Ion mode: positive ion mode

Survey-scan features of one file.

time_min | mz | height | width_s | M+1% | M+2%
4.15 | 603.846 | 2.3e4 | 1 | - | -
4.15 | 899.544 | 2.0e4 | 2 | - | -
4.15 | 609.555 | 6.6e4 | 2 | - | -
4.15 | 726.662 | 6.6e4 | 2 | - | -
4.15 | 726.055 | 6.2e4 | 2 | - | -
4.15 | 606.037 | 6.2e4 | 2 | - | -
4.15 | 903.311 | 6.0e4 | 2 | 63 | -
4.15 | 904.800 | 5.0e4 | 1 | - | -
4.15 | 620.359 | 4.9e4 | 2 | - | -
4.15 | 728.043 | 4.9e4 | 2 | - | -
4.15 | 600.050 | 3.8e4 | 2 | - | -
4.15 | 243.152 | 3.7e4 | 7 | - | -
4.15 | 610.352 | 3.5e4 | 1 | - | -
4.15 | 524.612 | 3.3e4 | 1 | - | -
4.15 | 626.879 | 3.1e4 | 2 | - | -
4.15 | 903.057 | 2.9e4 | 1 | 175 | -
4.15 | 528.612 | 2.8e4 | 1 | - | -
4.15 | 721.421 | 2.4e4 | 1 | - | -
4.16 | 737.045 | 6.7e4 | 2 | - | -
4.16 | 719.435 | 6.4e4 | 2 | - | -
4.16 | 615.384 | 6.2e4 | 2 | 119 | -
4.16 | 613.058 | 6.2e4 | 2 | - | -
4.16 | 618.037 | 6.1e4 | 2 | - | -
4.16 | 613.205 | 5.7e4 | 2 | 131 | -
4.16 | 914.565 | 5.4e4 | 2 | - | -
4.16 | 614.706 | 5.1e4 | 2 | - | -
4.16 | 735.461 | 5.0e4 | 2 | - | -
4.16 | 736.847 | 4.6e4 | 2 | - | -
4.16 | 904.551 | 4.3e4 | 2 | 69 | -
4.16 | 734.860 | 3.9e4 | 2 | - | -
4.16 | 915.308 | 3.8e4 | 2 | 143 | -
4.16 | 916.060 | 3.4e4 | 2 | - | -
4.16 | 532.324 | 3.3e4 | 1 | - | -
4.16 | 607.697 | 3.3e4 | 1 | - | -
4.16 | 618.356 | 2.9e4 | 1 | - | -
4.16 | 622.358 | 2.7e4 | 2 | - | -
4.16 | 531.464 | 2.7e4 | 2 | - | -
4.16 | 916.549 | 2.0e4 | 2 | - | -
4.16 | 620.878 | 6.6e4 | 2 | 78 | -
4.16 | 744.657 | 6.4e4 | 2 | 55 | -
4.16 | 925.574 | 5.9e4 | 2 | - | -
4.16 | 745.854 | 5.7e4 | 2 | - | -
4.16 | 613.376 | 5.6e4 | 2 | 167 | -
4.16 | 925.325 | 5.1e4 | 2 | 71 | -
4.16 | 531.608 | 5.1e4 | 2 | - | -
4.16 | 744.268 | 4.9e4 | 2 | - | -
4.16 | 619.210 | 4.8e4 | 2 | 72 | -
4.16 | 537.759 | 4.7e4 | 2 | - | -
4.16 | 625.376 | 4.6e4 | 2 | 93 | -
4.16 | 625.548 | 4.6e4 | 2 | - | -
4.16 | 611.706 | 4.5e4 | 2 | 100 | -
4.16 | 626.713 | 4.4e4 | 2 | 108 | -
4.16 | 926.810 | 4.3e4 | 2 | - | -
4.16 | 926.564 | 4.0e4 | 1 | - | -
4.16 | 538.329 | 3.7e4 | 6 | - | -
4.16 | 621.358 | 3.6e4 | 2 | - | -
4.16 | 743.665 | 3.6e4 | 2 | - | -
4.16 | 627.863 | 3.5e4 | 2 | - | -
4.16 | 538.044 | 3.5e4 | 1 | - | -
4.16 | 626.362 | 3.3e4 | 2 | - | -
4.16 | 604.367 | 3.3e4 | 4 | - | -
4.16 | 740.454 | 3.0e4 | 2 | - | -
4.16 | 528.464 | 3.0e4 | 2 | - | -
4.16 | 628.863 | 2.9e4 | 1 | 74 | -
4.16 | 530.760 | 2.9e4 | 1 | - | -
4.16 | 537.047 | 2.8e4 | 1 | - | -
4.17 | 630.071 | 6.6e4 | 2 | 159 | -
4.17 | 752.871 | 6.5e4 | 2 | - | -
4.17 | 634.724 | 6.2e4 | 2 | - | -
4.17 | 754.067 | 5.4e4 | 2 | - | -
4.17 | 754.655 | 5.2e4 | 2 | - | -
4.17 | 753.467 | 5.1e4 | 2 | - | -
4.17 | 544.187 | 4.9e4 | 2 | - | -
4.17 | 623.390 | 4.8e4 | 2 | - | -
4.17 | 543.630 | 4.8e4 | 2 | - | -
4.17 | 538.609 | 4.5e4 | 2 | - | -
4.17 | 936.583 | 4.1e4 | 2 | - | -
4.17 | 752.467 | 4.0e4 | 2 | - | -
4.17 | 635.072 | 4.0e4 | 2 | - | -
4.17 | 544.050 | 3.8e4 | 2 | - | -
4.17 | 937.569 | 3.7e4 | 2 | 81 | -
4.17 | 632.877 | 3.7e4 | 1 | - | -
4.17 | 628.049 | 3.6e4 | 2 | - | -
4.17 | 543.769 | 3.6e4 | 2 | - | -
4.17 | 545.044 | 3.5e4 | 1 | - | -
4.17 | 626.215 | 3.4e4 | 2 | - | -
4.17 | 634.217 | 3.1e4 | 2 | - | -
4.17 | 538.471 | 3.0e4 | 2 | - | -
4.17 | 628.710 | 2.7e4 | 1 | 126 | -
4.17 | 633.366 | 2.4e4 | 1 | 111 | -
4.17 | 542.773 | 2.4e4 | 1 | - | -
4.17 | 761.473 | 6.2e4 | 3 | - | -
4.17 | 550.623 | 6.0e4 | 2 | - | -
4.17 | 632.713 | 5.8e4 | 2 | 54 | -
4.17 | 639.555 | 5.8e4 | 2 | 69 | -
4.17 | 635.551 | 5.8e4 | 2 | - | -
4.17 | 549.924 | 5.7e4 | 2 | - | -
4.17 | 635.385 | 5.4e4 | 4 | 104 | -
4.17 | 550.483 | 5.1e4 | 2 | - | -
4.17 | 754.858 | 4.9e4 | 2 | - | -
4.17 | 753.072 | 4.8e4 | 2 | - | -
4.17 | 642.223 | 4.6e4 | 3 | 102 | -
4.17 | 550.770 | 4.4e4 | 2 | - | -
4.17 | 761.880 | 4.4e4 | 2 | - | -
4.17 | 544.901 | 4.3e4 | 2 | - | -
4.17 | 634.897 | 4.3e4 | 2 | - | -
4.17 | 762.869 | 4.2e4 | 2 | - | -
4.17 | 550.334 | 4.1e4 | 2 | - | -
4.17 | 948.824 | 3.9e4 | 2 | - | -
4.17 | 947.331 | 3.9e4 | 2 | 67 | -
4.17 | 948.574 | 3.6e4 | 2 | - | -
4.17 | 549.073 | 3.5e4 | 1 | - | -
4.17 | 550.068 | 3.5e4 | 2 | - | -
4.17 | 636.367 | 3.3e4 | 1 | - | -
4.17 | 551.333 | 3.2e4 | 2 | - | -
4.17 | 544.758 | 3.1e4 | 2 | - | -
4.17 | 550.920 | 2.9e4 | 1 | - | -
4.17 | 936.829 | 2.7e4 | 2 | 105 | -
4.17 | 546.772 | 2.7e4 | 1 | - | -
4.17 | 554.468 | 2.6e4 | 2 | - | -
4.17 | 552.924 | 2.5e4 | 2 | - | -
4.17 | 640.369 | 2.0e4 | 2 | - | -
4.18 | 770.280 | 6.1e4 | 2 | - | -
4.18 | 771.469 | 6.0e4 | 2 | 56 | -
4.18 | 637.900 | 5.9e4 | 2 | 187 | -
4.18 | 555.925 | 5.4e4 | 2 | - | -
4.18 | 770.485 | 5.3e4 | 2 | - | -
4.18 | 556.205 | 5.1e4 | 2 | - | -
4.18 | 762.273 | 5.0e4 | 2 | - | -
4.18 | 640.218 | 4.8e4 | 2 | - | -
4.18 | 556.629 | 4.8e4 | 1 | - | -
4.18 | 652.909 | 4.8e4 | 3 | - | -
4.18 | 556.913 | 4.8e4 | 3 | - | -
4.18 | 553.770 | 4.7e4 | 2 | - | -
4.18 | 642.075 | 4.7e4 | 1 | - | -
4.18 | 644.736 | 4.6e4 | 2 | - | -
4.18 | 763.665 | 4.1e4 | 2 | - | -
4.18 | 643.722 | 4.0e4 | 2 | - | -
4.18 | 958.341 | 4.0e4 | 2 | - | -
4.18 | 770.681 | 4.0e4 | 2 | - | -
4.18 | 642.893 | 3.9e4 | 1 | 83 | -
4.18 | 947.584 | 3.8e4 | 2 | - | -
4.18 | 958.588 | 3.7e4 | 2 | - | -
4.18 | 637.397 | 3.7e4 | 2 | - | -
4.18 | 771.079 | 3.6e4 | 2 | - | -
4.18 | 959.580 | 3.6e4 | 2 | - | -
4.18 | 551.195 | 3.4e4 | 2 | - | -
4.18 | 647.373 | 3.3e4 | 2 | - | -
4.18 | 636.718 | 3.1e4 | 1 | - | -
4.18 | 636.568 | 3.1e4 | 1 | - | -
4.18 | 641.719 | 2.3e4 | 2 | - | -
4.18 | 553.074 | 2.3e4 | 1 | - | -
4.18 | 560.471 | 2.1e4 | 1 | - | -
4.18 | 563.062 | 6.6e4 | 2 | - | -
4.18 | 556.060 | 5.7e4 | 2 | - | -
4.18 | 780.278 | 5.7e4 | 2 | 63 | -
4.18 | 779.285 | 5.6e4 | 2 | - | -
4.18 | 563.204 | 5.3e4 | 2 | - | -
4.18 | 780.082 | 5.2e4 | 2 | - | -
4.18 | 649.581 | 5.2e4 | 1 | - | -
4.18 | 650.232 | 5.0e4 | 1 | 52 | -
4.18 | 779.088 | 4.8e4 | 2 | - | -
4.18 | 656.740 | 4.7e4 | 2 | - | -
4.18 | 561.643 | 4.5e4 | 2 | - | -
4.18 | 563.627 | 4.4e4 | 2 | - | -
4.18 | 780.480 | 4.3e4 | 2 | - | -
4.18 | 652.083 | 4.3e4 | 2 | 172 | -
4.18 | 653.583 | 4.3e4 | 2 | - | -
4.18 | 566.347 | 4.3e4 | 2 | - | -
4.18 | 563.915 | 4.3e4 | 2 | - | -
4.18 | 563.343 | 4.0e4 | 2 | - | -
4.18 | 559.928 | 3.9e4 | 3 | - | -
4.18 | 562.779 | 3.8e4 | 2 | - | -
4.18 | 561.789 | 3.7e4 | 2 | - | -
4.18 | 779.489 | 3.6e4 | 2 | - | -
4.18 | 969.596 | 3.4e4 | 2 | 80 | -
4.18 | 656.901 | 3.4e4 | 3 | - | -
4.18 | 781.076 | 3.4e4 | 2 | - | -
4.18 | 969.347 | 3.3e4 | 2 | - | -
4.18 | 559.773 | 3.2e4 | 2 | - | -
4.18 | 647.557 | 3.2e4 | 1 | - | -
4.18 | 566.212 | 3.1e4 | 2 | - | -
4.18 | 565.780 | 3.0e4 | 1 | - | -
4.18 | 560.770 | 3.0e4 | 2 | - | -
4.18 | 647.723 | 2.9e4 | 1 | - | -
4.18 | 649.404 | 2.7e4 | 1 | - | -
4.18 | 564.472 | 2.5e4 | 1 | - | -
4.18 | 959.332 | 2.3e4 | 1 | - | -
4.19 | 569.490 | 6.2e4 | 2 | - | -
4.19 | 569.634 | 6.0e4 | 2 | - | -
4.19 | 562.351 | 5.8e4 | 2 | - | -
4.19 | 562.496 | 5.2e4 | 2 | - | -
4.19 | 563.769 | 5.1e4 | 2 | - | -
4.19 | 568.932 | 5.0e4 | 2 | - | -
4.19 | 652.739 | 4.9e4 | 3 | - | -
4.19 | 567.936 | 4.9e4 | 2 | - | -
4.19 | 789.087 | 4.6e4 | 2 | - | -
4.19 | 569.205 | 4.5e4 | 2 | 55 | -
4.19 | 788.094 | 4.3e4 | 2 | - | -
4.19 | 562.634 | 4.3e4 | 2 | - | -
